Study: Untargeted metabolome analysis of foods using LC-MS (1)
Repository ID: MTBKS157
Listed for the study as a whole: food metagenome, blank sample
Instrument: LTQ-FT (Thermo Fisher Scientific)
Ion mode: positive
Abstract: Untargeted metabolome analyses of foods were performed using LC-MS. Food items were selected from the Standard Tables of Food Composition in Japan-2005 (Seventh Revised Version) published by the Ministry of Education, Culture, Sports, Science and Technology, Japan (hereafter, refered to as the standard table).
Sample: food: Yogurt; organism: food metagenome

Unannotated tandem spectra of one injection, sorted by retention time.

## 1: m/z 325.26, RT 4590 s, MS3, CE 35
mz          Relative %
94.953      5
108.725     5
123.051     5
126.941     4
130.912     7
136.923     3
142.854     6
149.154     4
150.887     4
155.039     6
165.102     4
169.110     8
171.077     3
173.148     3
183.120     10
195.094     5
197.285     3
211.031     9
215.149     3
223.073     4
225.086     8
247.291     37
267.410     3
269.336     3
279.149     4
281.381     4
289.443     5
307.300     100

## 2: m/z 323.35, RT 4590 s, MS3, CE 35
mz          Relative %
121.135     20
130.978     10
132.983     11
135.059     15
145.001     7
149.115     26
152.716     9
154.855     9
159.110     11
161.097     13
163.184     11
165.002     9
169.016     19
171.047     18
183.174     42
196.986     23
205.252     7
209.469     12
225.096     8
242.966     10
245.277     34
247.319     80
267.394     17
277.221     15
287.389     50
295.314     27
305.277     100
307.229     9

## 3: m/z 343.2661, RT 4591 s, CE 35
mz          Relative %
307.204     3
325.330     100

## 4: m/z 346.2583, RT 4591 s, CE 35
mz          Relative %
109.069     6
133.049     11
153.174     6
168.944     5
179.091     17
180.824     6
184.972     7
195.169     11
212.965     4
219.215     4
221.196     5
223.277     4
229.286     5
230.847     14
237.288     6
240.871     6
247.080     4
275.131     27
283.025     7
291.893     5
293.164     36
297.344     8
304.845     4
308.341     5
311.118     14
314.972     26
328.279     100
329.055     19

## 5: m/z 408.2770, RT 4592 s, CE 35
mz          Relative %
116.974     8
124.977     5
154.887     3
195.977     3
216.132     4
227.105     3
229.220     13
245.083     3
252.775     17
265.146     8
286.711     7
322.749     2
323.402     11
332.152     3
341.251     25
343.253     4
349.085     4
355.410     32
363.003     17
367.220     12
372.161     5
390.427     100
391.106     48

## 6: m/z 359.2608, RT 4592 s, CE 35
mz          Relative %
253.229     2
303.129     4
315.203     4
317.864     3
323.120     5
341.190     100

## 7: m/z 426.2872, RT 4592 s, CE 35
mz          Relative %
126.903     4
154.945     3
213.133     4
235.253     3
245.099     8
251.140     5
281.183     6
305.109     2
340.206     4
351.156     5
356.914     5
373.339     6
377.110     5
381.292     4
385.082     10
391.263     10
393.010     5
393.682     4
394.988     8
406.185     6
408.110     100
409.244     24
411.355     6

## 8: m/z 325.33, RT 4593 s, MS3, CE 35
mz          Relative %
108.880     14
114.972     3
116.945     3
120.851     5
143.081     6
151.121     10
155.042     5
157.099     5
159.074     6
167.145     4
169.034     9
170.897     4
181.182     3
183.101     4
197.195     3
209.304     6
211.034     6
213.082     5
225.087     6
247.293     44
249.323     7
255.461     3
257.222     3
269.355     9
289.328     6
297.276     5
306.733     8
307.335     100

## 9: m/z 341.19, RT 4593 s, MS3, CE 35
mz          Relative %
108.828     10
120.996     11
122.900     4
135.132     4
148.850     2
159.041     4
183.209     6
255.153     8
297.901     4
323.335     100

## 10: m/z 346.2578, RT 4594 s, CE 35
mz          Relative %
110.151     14
123.155     9
149.189     11
163.188     19
165.030     11
168.906     7
174.799     11
178.991     15
183.097     16
203.008     21
207.213     9
235.220     44
241.145     66
252.920     11
255.149     58
275.250     33
293.102     23
297.272     100
311.352     41
314.932     73
329.198     82

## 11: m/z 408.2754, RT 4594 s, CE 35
mz          Relative %
184.993     4
199.239     5
245.102     2
267.264     8
269.081     6
285.124     3
289.316     2
315.390     3
327.260     2
329.251     5
332.115     6
337.257     10
339.176     2
340.029     5
341.260     9
355.161     13
362.082     3
367.269     7
370.223     6
373.319     7
390.308     100
391.102     17

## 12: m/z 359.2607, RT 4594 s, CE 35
mz          Relative %
108.849     2
192.037     5
242.856     3
247.044     6
251.222     16
273.126     2
288.357     3
310.000     2
313.350     3
328.255     2
341.267     100

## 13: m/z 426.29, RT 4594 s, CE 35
mz          Relative %
158.805     4
232.835     4
253.249     12
266.054     9
277.971     4
281.937     4
305.227     3
326.289     7
332.231     3
339.070     8
342.021     2
357.024     5
359.305     18
367.405     7
373.272     6
380.219     19
385.067     3
388.939     8
389.809     5
391.315     12
394.933     2
408.123     100
409.086     28
417.749     10

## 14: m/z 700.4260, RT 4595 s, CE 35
mz          Relative %
269.159     3
295.308     2
313.088     6
367.231     2
384.384     6
397.257     3
400.846     4
403.020     4
440.834     3
444.860     5
462.562     5
463.357     3
491.392     3
579.269     9
616.036     2
639.473     9
651.742     4
664.167     6
665.244     2
681.157     7
681.817     4
683.342     100
690.787     12

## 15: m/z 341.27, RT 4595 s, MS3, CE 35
mz          Relative %
123.141     5
149.340     6
155.111     3
173.009     28
201.208     10
233.106     23
242.948     3
247.153     8
251.402     7
259.404     6
271.929     24
287.243     3
294.389     4
305.435     8
313.460     8
323.334     100

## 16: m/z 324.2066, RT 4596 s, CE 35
mz          Relative %
212.168     4
268.171     100

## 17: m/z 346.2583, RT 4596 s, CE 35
mz          Relative %
135.050     6
143.157     8
149.089     11
158.952     9
177.110     13
181.047     11
183.186     13
194.985     7
196.860     6
204.964     16
209.219     22
221.170     11
223.086     23
247.171     14
249.096     6
251.193     20
257.042     7
266.285     8
275.089     74
279.097     30
286.935     7
288.066     14
293.285     72
297.261     22
311.364     26
315.096     38
328.016     100
336.692     10

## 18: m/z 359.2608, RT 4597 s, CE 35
mz          Relative %
177.112     7
233.230     3
254.301     5
290.847     7
299.116     4
314.053     2
317.390     2
322.764     7
341.255     100

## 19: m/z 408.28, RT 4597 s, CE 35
mz          Relative %
117.054     3
137.141     3
158.945     3
164.861     5
172.972     8
183.064     14
185.061     3
283.346     8
291.331     3
297.187     5
317.102     4
319.304     3
323.391     11
327.307     2
341.167     14
343.015     4
344.920     4
348.348     6
355.028     15
359.170     9
365.142     7
367.238     8
372.912     43
374.314     3
378.943     3
388.822     18
390.411     100
391.259     31

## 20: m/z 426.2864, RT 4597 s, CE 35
mz          Relative %
134.963     15
138.937     5
145.155     16
167.152     37
171.054     10
183.098     20
201.152     10
233.168     6
239.178     10
242.095     8
244.986     46
262.807     9
281.152     11
285.863     23
302.151     27
309.907     15
321.288     4
356.956     16
358.910     8
369.720     22
377.427     6
380.005     12
391.416     15
395.229     12
402.989     23
407.938     100
409.214     18
409.980     4

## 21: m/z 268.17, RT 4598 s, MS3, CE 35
mz          Relative %
212.089     100
252.207     4

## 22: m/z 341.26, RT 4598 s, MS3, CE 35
mz          Relative %
118.944     5
121.270     4
123.351     3
145.092     2
148.989     9
159.203     5
160.928     7
163.438     12
177.346     7
186.940     12
189.188     3
191.194     6
212.978     9
217.217     4
231.138     8
233.178     22
247.396     23
251.201     20
281.006     5
283.131     5
295.353     12
323.342     100

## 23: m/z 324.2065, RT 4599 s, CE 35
mz          Relative %
212.151     2
268.260     100

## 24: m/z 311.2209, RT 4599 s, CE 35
mz          Relative %
195.065     3
197.034     3
207.083     4
239.197     3
251.204     3
253.046     7
265.093     3
275.300     16
293.151     100

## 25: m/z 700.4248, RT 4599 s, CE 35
mz          Relative %
225.230     3
313.236     5
352.834     3
368.237     3
387.283     4
401.108     4
445.220     2
463.089     2
488.785     4
507.069     2
527.319     2
530.923     3
551.060     4
587.912     3
595.207     7
608.683     2
636.519     4
639.297     6
653.572     4
683.371     100

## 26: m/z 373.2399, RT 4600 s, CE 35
mz          Relative %
141.174     3
146.984     5
159.966     7
179.158     5
183.056     3
199.122     3
200.194     4
205.069     5
213.106     3
219.239     3
229.012     5
245.170     6
264.878     7
279.180     46
281.092     18
299.067     3
312.133     7
313.355     7
332.054     6
334.336     12
336.887     17
341.174     6
342.299     4
343.127     3
345.049     9
355.294     100
356.313     11
357.314     12

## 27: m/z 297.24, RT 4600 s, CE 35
mz          Relative %
171.114     2
197.076     6
225.125     3
237.033     4
239.290     10
251.193     2
261.203     4
279.254     100

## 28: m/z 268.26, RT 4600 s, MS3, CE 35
mz          Relative %
212.061     100
252.133     6

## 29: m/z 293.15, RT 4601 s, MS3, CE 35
mz          Relative %
90.850      3
104.776     2
109.137     5
119.011     2
147.078     4
153.072     4
164.897     4
165.506     2
191.248     3
193.067     8
195.146     7
197.084     9
199.066     5
209.321     4
233.153     20
235.142     32
236.972     7
249.445     6
251.077     11
257.237     7
275.271     100

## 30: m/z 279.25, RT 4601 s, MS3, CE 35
mz          Relative %
108.849     83
131.043     16
135.078     14
148.919     15
169.013     100
182.969     47
209.296     14
221.154     31
237.249     60
261.488     89

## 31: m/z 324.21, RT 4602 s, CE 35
mz          Relative %
212.107     4
268.248     100

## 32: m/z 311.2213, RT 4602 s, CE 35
mz          Relative %
155.034     3
183.142     5
265.134     5
269.210     4
275.171     22
290.156     4
293.263     100

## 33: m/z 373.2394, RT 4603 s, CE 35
mz          Relative %
148.976     3
197.073     4
201.244     2
203.129     4
213.127     2
231.142     5
233.247     2
243.156     3
263.296     5
265.056     3
271.340     5
279.203     19
281.251     27
295.220     7
299.289     2
319.327     3
327.248     4
337.194     10
338.331     2
339.136     2
341.122     3
343.837     5
354.113     2
355.268     100
356.324     4
358.877     3
364.285     2

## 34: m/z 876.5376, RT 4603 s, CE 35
mz          Relative %
265.082     4
273.758     4
305.036     3
353.437     5
355.126     3
396.998     7
403.209     3
431.296     3
491.668     11
533.131     4
551.502     3
573.033     6
577.324     4
584.304     2
621.138     3
623.147     2
632.543     2
690.230     2
727.351     9
818.863     9
834.069     2
838.931     30
859.344     100

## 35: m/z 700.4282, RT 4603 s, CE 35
mz          Relative %
264.953     3
267.180     3
269.120     8
279.016     3
295.274     3
309.146     3
313.061     13
353.329     3
357.176     3
398.153     5
399.270     3
400.857     6
445.389     3
447.431     3
456.289     4
479.146     8
533.040     3
555.028     5
562.746     4
574.493     4
576.830     3
612.565     3
616.319     3
636.756     3
639.441     4
645.818     3
651.544     3
683.143     100

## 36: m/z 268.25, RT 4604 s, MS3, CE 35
mz          Relative %
212.039     100
252.291     7

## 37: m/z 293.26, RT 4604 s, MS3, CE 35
mz          Relative %
91.050      4
119.119     3
126.832     3
139.013     4
145.064     2
154.927     5
163.423     2
164.901     5
168.762     7
179.020     3
183.073     2
187.256     8
191.068     4
197.149     8
205.043     9
207.084     3
209.152     3
219.158     3
221.000     6
233.043     3
235.186     20
247.161     3
249.476     3
250.609     5
257.406     6
262.976     6
275.181     100

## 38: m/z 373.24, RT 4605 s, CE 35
mz          Relative %
120.851     4
122.859     3
161.081     2
173.135     3
205.028     4
221.047     2
225.113     3
227.123     3
233.198     5
239.082     5
243.280     5
249.017     5
251.174     2
255.259     5
259.051     4
265.089     9
279.285     30
283.191     4
284.882     12
301.190     2
314.200     4
315.193     4
339.842     2
341.251     2
342.226     6
345.143     11
355.206     100
355.944     4

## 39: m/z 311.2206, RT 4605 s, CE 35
mz          Relative %
209.171     3
211.091     2
225.118     9
251.236     2
253.267     10
275.138     14
293.271     100

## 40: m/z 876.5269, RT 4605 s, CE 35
mz          Relative %
343.142     12
367.930     5
488.959     23
541.442     20
549.102     5
604.271     10
651.336     15
709.536     19
710.958     11
830.045     16
859.407     100

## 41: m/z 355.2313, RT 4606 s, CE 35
mz          Relative %
170.924     2
183.078     2
225.065     3
267.220     2
297.170     2
309.210     3
313.751     35
319.323     5
332.021     3
337.276     100

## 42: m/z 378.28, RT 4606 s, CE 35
mz          Relative %
137.174     7
139.118     24
156.840     12
247.032     46
259.070     10
271.067     22
272.218     17
277.843     5
281.139     21
289.944     6
307.317     11
329.079     17
342.803     10
350.219     17
354.705     19
360.440     100
361.299     34

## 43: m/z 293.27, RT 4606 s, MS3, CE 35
mz          Relative %
110.969     3
135.089     3
137.161     2
139.016     7
149.230     6
151.166     8
154.886     3
163.111     2
166.998     4
169.380     6
175.029     3
178.915     4
188.958     4
197.367     4
201.018     3
205.180     7
207.448     8
211.077     3
215.150     4
221.185     9
233.106     6
235.289     39
237.367     4
239.154     2
251.064     17
257.213     13
275.189     100
276.110     5

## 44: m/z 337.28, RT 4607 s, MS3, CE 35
mz          Relative %
119.137     15
128.827     6
131.251     11
135.101     6
136.948     6
161.261     10
167.051     22
181.167     24
187.158     8
193.087     8
196.960     12
198.970     7
207.205     9
214.916     10
216.942     5
223.140     10
225.214     6
239.091     8
241.216     8
261.313     42
265.000     6
267.070     8
269.371     8
281.323     15
301.214     18
309.166     21
319.271     100
322.159     8

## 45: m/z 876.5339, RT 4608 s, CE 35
mz          Relative %
441.202     21
555.901     8
644.249     31
662.358     12
683.655     13
799.277     8
815.200     21
858.581     67
859.455     100

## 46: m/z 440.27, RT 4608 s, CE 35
mz          Relative %
128.965     5
170.980     5
173.036     5
210.885     5
223.192     14
225.242     20
227.019     4
255.144     4
256.308     5
262.881     8
272.147     5
284.027     8
294.933     20
311.186     5
328.168     4
334.896     7
337.069     8
342.150     5
347.323     8
359.359     6
373.144     4
379.443     6
381.379     11
382.203     4
387.190     8
391.453     6
422.073     100
423.229     4

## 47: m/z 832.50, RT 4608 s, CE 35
mz          Relative %
295.146     2
308.945     4
323.398     5
324.250     27
327.154     4
401.388     2
403.229     7
411.081     3
470.971     4
485.185     5
529.137     6
535.218     9
551.625     2
665.146     3
683.051     6
709.093     6
726.930     3
727.686     9
746.176     3
763.467     10
771.404     9
813.849     2
815.268     100

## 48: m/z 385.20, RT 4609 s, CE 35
mz          Relative %
141.006     13
163.135     14
197.049     11
199.150     5
205.041     7
215.044     6
235.268     24
236.908     15
241.123     27
245.270     38
251.123     8
255.039     24
269.248     10
271.168     19
279.146     5
283.051     7
288.071     8
297.000     58
299.139     17
313.049     7
315.148     8
325.337     36
326.288     25
330.798     11
339.313     32
342.209     25
366.861     100
368.265     5

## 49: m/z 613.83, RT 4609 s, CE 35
mz          Relative %
191.196     18
211.268     8
236.986     14
264.835     16
361.083     8
419.171     17
421.043     9
421.745     12
427.380     19
433.293     9
437.074     7
462.497     12
477.454     7
483.248     10
512.922     38
527.100     14
530.206     19
537.464     13
540.916     10
556.191     22
557.927     12
560.213     20
577.127     29
578.462     7
581.329     9
596.161     100
596.867     11
605.679     41

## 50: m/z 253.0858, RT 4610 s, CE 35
mz          Relative %
109.064     2
123.026     8
126.856     2
128.825     9
137.175     3
151.012     100
151.963     10
158.129     2
161.105     6
167.112     5
176.965     4
178.145     3
189.147     4
193.965     2
195.001     3
197.045     5
197.943     3
207.128     3
209.233     5
212.113     4
217.123     19
225.122     18
232.257     9
235.154     57
238.148     10
238.914     2
244.086     3

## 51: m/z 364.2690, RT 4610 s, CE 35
mz          Relative %
112.993     10
118.924     5
124.991     10
135.003     9
137.071     4
149.171     7
183.149     6
201.224     6
205.228     6
209.105     13
215.181     17
228.909     4
233.249     9
237.068     4
275.130     7
277.150     11
282.879     4
295.261     24
297.181     6
305.263     39
321.077     4
328.312     7
329.146     9
333.406     5
335.059     5
335.780     5
346.232     100
347.211     60
